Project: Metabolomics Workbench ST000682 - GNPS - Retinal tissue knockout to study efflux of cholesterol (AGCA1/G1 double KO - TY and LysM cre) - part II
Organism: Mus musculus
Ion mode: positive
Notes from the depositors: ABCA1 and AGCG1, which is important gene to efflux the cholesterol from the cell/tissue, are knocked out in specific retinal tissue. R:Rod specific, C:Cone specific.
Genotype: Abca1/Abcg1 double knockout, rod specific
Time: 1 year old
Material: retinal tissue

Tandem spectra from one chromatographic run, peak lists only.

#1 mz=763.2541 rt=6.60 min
{"data": [[760.589,57],[186.078,14],[185.077,20],[184.074,100],[125.000,3]]}

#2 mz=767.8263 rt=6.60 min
{"data": [[763.598,100],[186.079,8],[185.077,12],[184.074,28]]}

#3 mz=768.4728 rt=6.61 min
{"data": [[763.598,100],[627.536,46],[626.523,7],[184.074,21]]}

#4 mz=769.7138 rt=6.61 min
{"data": [[767.558,6],[763.596,100],[761.593,13],[760.578,19],[628.537,42],[627.538,100],[626.528,7],[579.542,4],[185.076,3],[184.074,41]]}

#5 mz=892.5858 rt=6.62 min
{"data": [[834.603,100],[792.560,14],[776.554,22],[769.585,4],[768.581,4],[763.595,3],[751.562,10],[651.534,12],[635.536,11],[184.074,14]]}

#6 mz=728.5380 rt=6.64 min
{"data": [[728.543,100],[726.205,1],[710.536,1],[587.531,17],[586.522,4],[585.526,4],[585.495,1],[584.514,1],[488.304,1],[487.314,1],[487.288,1],[486.281,1],[368.274,2],[367.273,4],[366.268,7],[365.314,1],[365.272,9],[364.283,13],[363.281,14],[362.279,8],[361.279,2],[331.283,1],[288.250,1],[282.277,1],[281.277,1],[280.263,1],[270.228,1],[268.292,1],[205.194,1],[204.181,1],[176.158,1]]}

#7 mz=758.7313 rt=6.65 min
{"data": [[728.539,38],[587.527,6],[185.077,12],[184.074,100]]}

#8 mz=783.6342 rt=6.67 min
{"data": [[692.520,44],[551.503,100],[184.073,5]]}

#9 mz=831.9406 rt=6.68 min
{"data": [[828.614,24],[786.606,100],[184.073,45]]}

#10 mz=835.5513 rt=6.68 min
{"data": [[832.941,26],[786.607,4],[525.374,4],[524.370,3],[185.074,31],[184.964,4],[184.856,6],[184.072,100],[125.000,8],[86.097,4]]}

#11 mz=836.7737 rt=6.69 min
{"data": [[833.940,12],[651.537,11],[186.077,18],[185.075,39],[184.073,100],[125.000,5]]}

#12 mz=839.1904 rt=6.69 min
{"data": [[836.610,100],[186.077,7],[185.076,17],[184.073,53]]}
